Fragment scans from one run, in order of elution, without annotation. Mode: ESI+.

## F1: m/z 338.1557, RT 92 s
[70.014,10]
[83.996,48]
[86.048,13]
[102.011,33]
[110.028,4]
[112.045,12]
[115.046,6]
[130.012,53]
[131.013,3]
[140.046,8]
[148.026,37]
[149.029,3]
[154.053,4]
[157.074,19]
[176.975,5]
[180.049,5]
[181.070,4]
[195.049,3]
[199.045,9]
[199.081,14]
[213.062,5]
[215.116,4]
[217.056,5]
[226.094,3]
[227.079,15]
[241.059,17]
[241.108,43]
[242.109,6]
[245.055,8]
[258.136,62]
[259.073,6]
[259.136,7]
[269.105,13]
[285.151,8]
[286.133,100]
[287.137,11]

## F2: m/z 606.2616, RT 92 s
[83.996,9]
[86.049,13]
[102.011,17]
[129.064,8]
[130.011,8]
[132.064,10]
[140.034,17]
[147.041,12]
[158.046,9]
[168.035,10]
[181.031,9]
[185.063,9]
[197.101,17]
[199.043,14]
[203.076,100]
[204.078,9]
[217.057,73]
[227.041,15]
[231.074,53]
[243.112,32]
[244.107,61]
[245.055,89]
[245.111,8]
[281.131,8]
[298.120,8]
[310.087,9]
[328.100,20]
[346.112,70]
[347.115,8]
[356.098,7]
[358.149,14]
[376.161,15]
[447.163,9]
[457.151,7]
[475.160,19]
[606.263,12]

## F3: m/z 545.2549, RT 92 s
[70.013,9]
[86.049,15]
[116.030,3]
[129.064,5]
[130.011,4]
[133.023,7]
[155.047,4]
[157.028,7]
[157.064,7]
[175.041,4]
[185.026,5]
[185.063,18]
[187.080,15]
[199.080,6]
[203.039,9]
[203.075,7]
[213.062,14]
[215.112,13]
[227.078,3]
[229.131,5]
[230.054,35]
[230.090,100]
[231.093,12]
[235.070,13]
[244.109,7]
[245.056,4]
[316.171,3]
[329.133,7]
[331.149,3]
[332.131,30]
[333.136,3]
[543.276,4]

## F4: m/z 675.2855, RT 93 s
[70.013,3]
[157.064,9]
[185.063,18]
[217.057,6]
[227.043,6]
[235.069,19]
[245.055,25]
[314.119,5]
[332.131,100]
[333.134,17]
[344.133,5]
[431.207,4]

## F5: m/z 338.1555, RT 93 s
[70.013,11]
[72.029,4]
[83.996,49]
[86.048,13]
[102.011,37]
[110.029,6]
[112.045,21]
[115.046,6]
[129.065,5]
[130.012,43]
[131.014,4]
[140.047,5]
[148.026,39]
[156.044,4]
[157.075,18]
[167.051,6]
[180.050,4]
[181.067,5]
[199.044,5]
[199.082,14]
[209.066,4]
[215.115,4]
[217.059,7]
[227.044,7]
[227.080,10]
[241.060,16]
[241.107,37]
[242.108,4]
[245.056,15]
[258.136,50]
[259.073,6]
[259.140,9]
[269.105,14]
[285.151,7]
[286.133,100]
[287.136,11]

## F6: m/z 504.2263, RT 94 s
[70.014,13]
[83.997,35]
[86.049,25]
[102.011,53]
[110.030,11]
[112.033,16]
[129.028,15]
[129.064,15]
[130.012,18]
[132.064,49]
[133.023,68]
[147.042,18]
[155.049,13]
[171.045,16]
[181.031,36]
[187.079,19]
[197.101,56]
[198.058,14]
[199.044,40]
[199.080,14]
[216.074,14]
[217.057,73]
[226.058,16]
[227.042,48]
[227.079,11]
[229.094,14]
[241.061,15]
[243.112,100]
[244.072,53]
[244.109,39]
[245.056,62]
[261.126,11]
[344.167,15]
[356.096,18]
[373.126,11]
[470.209,11]

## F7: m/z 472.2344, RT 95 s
[70.013,24]
[72.029,4]
[83.012,13]
[83.996,19]
[101.027,4]
[102.011,27]
[118.046,13]
[129.027,4]
[180.083,61]
[181.068,97]
[182.071,11]
[183.083,43]
[184.086,7]
[191.053,6]
[198.097,6]
[199.080,20]
[208.082,100]
[209.067,56]
[210.070,6]
[211.081,6]
[226.095,7]
[227.079,19]
[229.095,57]
[230.098,8]
[247.107,10]
[310.124,5]
[337.137,9]
[338.121,22]
[344.169,17]
[345.172,4]
[355.149,39]
[356.152,8]
[454.223,86]
[455.225,21]
[456.226,4]
[472.234,4]

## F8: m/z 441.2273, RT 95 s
[70.013,14]
[102.011,4]
[116.030,22]
[147.041,5]
[169.102,100]
[170.105,11]
[181.068,4]
[197.101,48]
[198.105,6]
[201.096,7]
[209.066,3]
[227.079,53]
[228.082,6]
[229.094,7]
[244.107,7]
[245.093,4]
[326.156,20]
[327.160,4]
[441.226,4]

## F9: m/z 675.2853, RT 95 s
[70.013,4]
[157.064,9]
[185.063,19]
[217.057,6]
[227.042,5]
[235.070,18]
[245.055,23]
[314.120,4]
[332.131,100]
[333.134,17]
[344.133,4]
[431.205,4]

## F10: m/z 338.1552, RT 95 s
[70.014,14]
[83.996,55]
[84.032,5]
[86.050,10]
[102.011,46]
[110.030,7]
[112.045,23]
[115.044,4]
[129.068,5]
[130.011,51]
[140.045,7]
[148.026,45]
[149.030,4]
[156.090,3]
[157.073,16]
[176.977,6]
[180.045,7]
[181.074,3]
[199.044,8]
[199.081,16]
[213.063,4]
[217.057,8]
[226.095,4]
[227.042,9]
[227.078,10]
[241.060,19]
[241.107,42]
[242.113,7]
[245.054,12]
[258.136,58]
[259.072,8]
[259.136,8]
[269.106,19]
[285.149,5]
[286.133,100]
[287.137,15]

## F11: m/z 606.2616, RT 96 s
[83.997,6]
[86.049,8]
[102.011,12]
[130.011,8]
[132.064,11]
[140.034,13]
[147.041,9]
[168.033,7]
[181.031,7]
[185.062,17]
[197.101,13]
[199.044,11]
[203.076,100]
[204.079,8]
[213.061,8]
[217.057,66]
[227.042,14]
[231.074,60]
[232.077,8]
[243.111,27]
[244.107,44]
[245.055,73]
[246.058,11]
[261.125,6]
[281.130,7]
[298.124,6]
[328.099,13]
[346.111,60]
[347.113,9]
[356.098,7]
[358.151,10]
[376.164,15]
[447.168,11]
[457.149,6]
[475.161,23]
[606.266,9]

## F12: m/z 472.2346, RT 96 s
[70.013,23]
[83.012,11]
[83.996,17]
[101.026,5]
[102.011,28]
[118.046,12]
[129.028,5]
[180.083,59]
[181.068,93]
[182.071,11]
[183.083,45]
[184.086,6]
[191.053,7]
[198.097,7]
[199.081,22]
[208.082,100]
[209.067,59]
[210.069,7]
[211.081,7]
[226.095,9]
[227.079,22]
[229.095,62]
[230.097,9]
[247.108,11]
[310.125,4]
[326.157,4]
[337.136,11]
[338.122,21]
[339.125,5]
[344.168,19]
[355.149,38]
[356.151,8]
[454.223,92]
[455.225,25]
[456.228,4]
[472.234,5]

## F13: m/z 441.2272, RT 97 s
[70.013,14]
[83.996,3]
[102.011,3]
[116.030,23]
[147.042,4]
[169.102,100]
[170.105,10]
[181.067,4]
[197.101,44]
[198.104,5]
[201.096,7]
[209.067,3]
[227.079,53]
[228.082,7]
[229.094,9]
[244.107,9]
[245.092,4]
[326.156,21]
[327.159,4]
[441.228,3]

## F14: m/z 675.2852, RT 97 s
[70.013,4]
[157.064,8]
[185.063,16]
[217.057,6]
[227.042,5]
[235.070,18]
[245.055,25]
[314.120,5]
[332.131,100]
[333.135,15]
[344.133,5]
[431.205,4]

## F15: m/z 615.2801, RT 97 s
[70.013,5]
[129.064,13]
[150.024,9]
[181.067,4]
[195.084,3]
[209.066,9]
[222.099,6]
[240.112,15]
[247.090,100]
[248.092,14]
[249.088,5]
[286.122,4]
[351.154,12]
[358.132,4]
[369.166,21]
[370.169,4]
[376.143,3]
[466.224,4]
[615.281,29]

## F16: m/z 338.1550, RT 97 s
[70.013,13]
[83.997,44]
[86.049,11]
[102.011,43]
[110.028,8]
[112.045,13]
[115.046,3]
[129.064,3]
[130.012,50]
[140.048,5]
[148.026,46]
[157.073,14]
[167.049,3]
[176.979,4]
[180.051,3]
[181.031,3]
[183.083,4]
[199.045,6]
[199.080,16]
[209.066,3]
[217.057,9]
[226.096,5]
[227.044,7]
[227.078,13]
[241.058,12]
[241.107,47]
[242.110,5]
[244.108,4]
[245.055,17]
[258.135,55]
[259.073,8]
[259.139,8]
[269.104,18]
[285.150,6]
[286.133,100]
[287.134,11]

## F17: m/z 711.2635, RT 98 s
[134.007,35]
[136.038,9]
[139.050,11]
[167.051,29]
[185.064,11]
[197.101,26]
[199.080,15]
[203.077,20]
[225.099,14]
[227.078,21]
[229.095,17]
[244.107,9]
[252.078,8]
[278.094,8]
[296.107,54]
[297.109,8]
[321.141,28]
[326.157,12]
[332.130,46]
[333.134,11]
[342.152,9]
[344.168,66]
[345.172,15]
[349.137,23]
[357.201,8]
[358.150,12]
[380.132,9]
[413.194,100]
[414.201,18]
[450.197,8]
[478.188,24]
[595.276,23]
[596.273,10]
[613.284,27]
[614.287,11]
[711.258,15]

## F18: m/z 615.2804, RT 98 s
[70.013,4]
[129.064,14]
[150.024,10]
[181.068,4]
[195.085,4]
[209.066,7]
[222.099,6]
[240.112,15]
[247.090,100]
[248.093,14]
[249.086,5]
[286.123,5]
[351.154,11]
[358.131,3]
[369.165,18]
[370.168,4]
[376.142,3]
[466.224,4]
[615.281,26]

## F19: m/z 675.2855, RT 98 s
[70.013,4]
[157.064,8]
[185.063,17]
[217.057,7]
[227.042,5]
[235.070,16]
[245.055,24]
[314.120,5]
[332.131,100]
[333.135,17]
[334.135,3]
[344.131,4]
[431.206,4]

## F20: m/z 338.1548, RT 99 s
[70.013,9]
[83.996,42]
[86.049,9]
[102.011,40]
[110.029,9]
[112.045,22]
[115.047,6]
[130.012,64]
[131.014,5]
[148.025,45]
[155.054,4]
[157.074,17]
[167.050,6]
[176.977,8]
[181.031,6]
[181.069,7]
[187.078,4]
[199.045,10]
[199.081,15]
[213.060,5]
[217.056,7]
[226.098,5]
[227.042,10]
[227.079,15]
[241.059,19]
[241.107,44]
[242.111,7]
[244.107,5]
[245.054,20]
[258.136,44]
[259.072,7]
[259.137,7]
[269.104,14]
[285.148,5]
[286.133,100]
[287.135,17]

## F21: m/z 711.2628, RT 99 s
[134.007,35]
[136.039,9]
[157.064,8]
[167.050,20]
[183.047,8]
[185.064,10]
[197.101,25]
[199.080,13]
[203.076,23]
[225.099,14]
[227.077,32]
[229.095,12]
[244.107,11]
[247.106,9]
[296.107,60]
[314.119,8]
[321.140,25]
[326.157,11]
[332.130,41]
[333.131,10]
[344.169,70]
[345.169,11]
[349.137,22]
[352.139,8]
[358.151,9]
[368.073,12]
[380.131,8]
[413.194,100]
[414.197,27]
[450.191,15]
[478.188,27]
[496.200,9]
[595.271,28]
[596.275,11]
[613.283,25]
[711.261,11]

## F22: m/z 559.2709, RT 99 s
[70.013,7]
[86.049,13]
[115.047,4]
[129.064,4]
[130.013,7]
[147.042,28]
[173.098,4]
[197.100,7]
[198.097,6]
[201.095,3]
[215.077,4]
[217.057,4]
[219.109,4]
[226.094,20]
[227.082,8]
[243.088,4]
[244.073,6]
[244.107,100]
[245.055,5]
[245.111,11]
[261.099,7]
[341.132,6]
[344.133,3]
[358.160,29]
[359.162,4]
[557.294,3]

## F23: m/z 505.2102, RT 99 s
[70.013,13]
[83.996,51]
[86.050,30]
[102.011,61]
[110.028,18]
[112.034,17]
[129.027,12]
[129.064,28]
[130.013,23]
[132.064,47]
[133.023,27]
[147.041,16]
[155.048,16]
[181.030,54]
[182.015,14]
[187.080,13]
[197.101,67]
[199.044,84]
[209.030,15]
[217.057,86]
[225.098,19]
[226.058,13]
[227.043,56]
[228.045,13]
[232.094,16]
[243.112,100]
[244.070,25]
[244.110,55]
[245.055,76]
[246.061,13]
[249.077,12]
[310.087,13]
[344.171,12]
[356.098,14]
[386.184,12]
[470.207,14]

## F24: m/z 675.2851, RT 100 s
[157.064,7]
[185.063,16]
[217.056,6]
[227.042,5]
[235.070,17]
[245.055,24]
[314.119,6]
[332.131,100]
[333.135,16]
[344.132,4]
[431.207,4]

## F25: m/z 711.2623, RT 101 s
[134.007,24]
[139.050,8]
[157.064,9]
[167.049,21]
[185.062,7]
[197.101,30]
[199.079,11]
[203.076,25]
[225.064,8]
[225.100,13]
[227.079,32]
[229.095,13]
[244.107,10]
[247.104,9]
[268.109,7]
[296.108,52]
[321.142,27]
[326.158,14]
[332.131,55]
[333.135,11]
[344.168,62]
[345.169,12]
[349.138,17]
[358.150,9]
[368.072,7]
[395.182,8]
[413.194,100]
[414.198,20]
[450.193,9]
[478.189,31]
[479.196,8]
[595.272,24]
[596.276,9]
[613.281,21]
[614.284,14]
[711.263,15]

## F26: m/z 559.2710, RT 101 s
[70.013,5]
[86.049,9]
[115.045,3]
[129.064,4]
[130.012,7]
[147.041,24]
[173.099,4]
[197.102,5]
[198.096,7]
[203.040,3]
[226.095,16]
[227.079,7]
[243.087,5]
[244.073,5]
[244.107,100]
[245.054,6]
[245.111,13]
[261.098,6]
[341.133,6]
[358.160,16]
[359.163,4]
[556.311,4]

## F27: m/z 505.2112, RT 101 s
[70.014,11]
[83.997,33]
[86.049,35]
[102.011,49]
[110.029,17]
[112.033,15]
[120.041,14]
[129.028,12]
[129.065,17]
[130.012,26]
[132.065,40]
[133.023,33]
[139.014,15]
[147.041,17]
[159.044,11]
[181.030,64]
[197.101,80]
[199.044,60]
[199.081,15]
[209.031,19]
[217.057,79]
[225.098,13]
[227.042,66]
[227.079,17]
[229.101,11]
[232.093,11]
[243.112,100]
[244.070,15]
[244.109,46]
[245.055,99]
[247.089,12]
[261.126,12]
[310.088,16]
[344.171,13]
[356.097,13]
[386.184,11]

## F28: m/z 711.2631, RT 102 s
[134.008,23]
[139.050,11]
[167.050,19]
[185.065,8]
[197.100,21]
[199.079,9]
[203.077,15]
[225.098,7]
[227.077,24]
[229.095,13]
[244.108,8]
[247.105,9]
[296.107,51]
[297.109,9]
[314.119,11]
[321.141,28]
[326.155,11]
[332.131,50]
[333.135,11]
[344.168,58]
[345.172,12]
[349.137,18]
[358.149,8]
[367.148,8]
[368.075,8]
[395.185,7]
[413.195,100]
[414.198,29]
[450.196,8]
[478.189,24]
[496.199,8]
[595.274,26]
[596.277,9]
[613.284,29]
[614.289,11]
[711.260,13]

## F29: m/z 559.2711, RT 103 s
[70.013,8]
[86.049,8]
[115.045,4]
[129.063,4]
[130.011,6]
[147.042,32]
[173.098,7]
[175.041,3]
[183.119,4]
[197.102,6]
[198.097,4]
[201.097,3]
[203.040,5]
[215.077,5]
[217.056,4]
[226.094,17]
[227.079,8]
[244.071,6]
[244.107,100]
[245.056,6]
[245.111,14]
[261.101,5]
[298.125,3]
[316.133,3]
[341.132,6]
[357.203,3]
[358.160,22]
[359.162,4]
[556.315,5]

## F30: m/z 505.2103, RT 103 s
[70.013,14]
[83.996,39]
[86.049,26]
[102.011,81]
[110.029,27]
[112.035,14]
[129.026,17]
[129.063,18]
[130.011,17]
[132.065,43]
[133.024,21]
[134.007,18]
[147.041,24]
[148.026,13]
[156.043,18]
[181.031,58]
[187.078,17]
[197.101,79]
[199.045,82]
[199.081,22]
[217.057,94]
[218.060,14]
[225.099,14]
[227.042,78]
[227.081,22]
[229.095,12]
[232.093,14]
[243.112,100]
[244.071,22]
[244.110,57]
[245.056,84]
[247.088,15]
[261.122,19]
[328.098,14]
[344.169,18]
[356.097,21]

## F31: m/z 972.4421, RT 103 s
[247.090,31]
[248.093,4]
[369.165,7]
[376.142,3]
[615.280,100]
[616.283,32]
[617.282,10]

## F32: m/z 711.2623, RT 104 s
[134.007,22]
[139.049,13]
[167.050,24]
[185.062,10]
[197.101,21]
[199.081,11]
[203.076,23]
[225.063,7]
[225.100,7]
[227.080,30]
[229.094,14]
[235.071,7]
[244.108,12]
[296.108,60]
[297.111,11]
[321.139,34]
[326.158,12]
[332.131,53]
[333.137,8]
[344.169,59]
[345.171,10]
[349.138,21]
[358.149,9]
[368.077,8]
[413.195,100]
[414.197,21]
[450.192,9]
[478.186,24]
[479.194,7]
[484.234,7]
[577.259,7]
[595.272,27]
[596.276,9]
[613.285,24]
[614.290,8]
[711.263,14]

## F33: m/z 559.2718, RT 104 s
[70.013,7]
[86.049,8]
[129.065,4]
[130.011,5]
[147.042,27]
[173.098,4]
[183.121,3]
[197.101,4]
[198.097,5]
[203.041,4]
[215.078,3]
[226.095,13]
[227.079,5]
[243.086,4]
[244.072,4]
[244.107,100]
[245.055,5]
[245.110,11]
[261.100,5]
[341.131,4]
[344.133,4]
[358.158,19]
[556.317,5]

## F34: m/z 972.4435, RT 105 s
[247.089,32]
[248.092,4]
[369.165,6]
[615.280,100]
[616.283,29]
[617.285,10]

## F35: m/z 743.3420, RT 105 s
[129.064,41]
[130.012,3]
[147.041,5]
[150.025,6]
[181.068,3]
[195.085,4]
[197.100,4]
[209.064,4]
[212.115,4]
[227.078,4]
[240.075,8]
[240.112,13]
[244.108,8]
[247.088,28]
[257.096,3]
[258.123,3]
[351.157,5]
[358.126,4]
[368.179,15]
[374.111,3]
[376.142,6]
[469.235,16]
[470.238,5]
[479.222,28]
[480.220,9]
[497.231,100]
[498.232,30]
[499.238,4]
[594.287,5]
[615.280,6]
[622.028,5]
[725.335,5]
[743.344,64]

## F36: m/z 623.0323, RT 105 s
[231.074,4]
[289.925,4]
[331.939,7]
[351.948,5]
[393.959,13]
[413.968,7]
[415.963,9]
[455.982,10]
[457.977,5]
[475.988,16]
[477.983,30]
[540.003,73]
[541.007,9]
[558.014,27]
[623.032,100]

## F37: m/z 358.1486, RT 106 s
[70.013,22]
[73.974,6]
[83.996,44]
[84.033,5]
[86.049,84]
[87.052,5]
[87.993,12]
[101.027,4]
[104.991,9]
[110.029,10]
[113.029,5]
[115.047,4]
[115.993,13]
[129.027,15]
[129.063,11]
[130.012,8]
[132.065,5]
[134.007,34]
[141.029,12]
[147.041,15]
[152.073,4]
[155.047,6]
[156.042,4]
[163.041,7]
[181.067,15]
[183.045,5]
[197.101,100]
[198.102,10]
[199.079,4]
[209.067,4]
[227.080,5]
[229.130,7]
[242.127,4]
[243.112,5]
[244.107,20]
[245.091,10]

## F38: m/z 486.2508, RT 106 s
[70.014,28]
[83.997,29]
[84.032,12]
[86.049,26]
[102.011,20]
[115.045,40]
[129.027,30]
[129.064,35]
[130.012,24]
[140.033,10]
[147.042,25]
[148.026,28]
[157.025,11]
[181.103,15]
[183.118,16]
[196.117,12]
[197.101,51]
[198.097,51]
[199.043,12]
[199.081,13]
[215.113,41]
[217.058,15]
[225.102,18]
[226.094,100]
[227.087,11]
[229.132,47]
[244.108,25]
[247.106,11]
[258.087,15]
[259.074,21]
[276.103,13]
[339.190,15]
[371.179,12]
[373.162,38]
[467.171,11]
[486.252,33]

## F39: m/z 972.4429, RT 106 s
[247.089,29]
[248.091,4]
[369.165,5]
[615.281,100]
[616.284,30]
[617.284,10]

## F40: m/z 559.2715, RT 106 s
[70.014,4]
[86.049,7]
[129.063,3]
[130.011,5]
[147.041,22]
[173.096,4]
[197.102,5]
[198.096,4]
[203.040,4]
[215.078,4]
[226.095,13]
[227.081,7]
[243.086,3]
[244.070,4]
[244.107,100]
[245.055,5]
[245.110,13]
[261.099,3]
[341.131,4]
[344.132,3]
[357.202,3]
[358.160,17]
[556.315,5]

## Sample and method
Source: Pseudomonas fluorescens
Instrument: impact HD
Study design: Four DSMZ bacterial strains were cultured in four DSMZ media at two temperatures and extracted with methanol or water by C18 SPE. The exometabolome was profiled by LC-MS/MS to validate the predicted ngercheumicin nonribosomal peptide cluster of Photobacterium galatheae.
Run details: setting: growth temperature 30 C; medium: DSMZ medium 535; strain: DSM 106121; extract: water
Study: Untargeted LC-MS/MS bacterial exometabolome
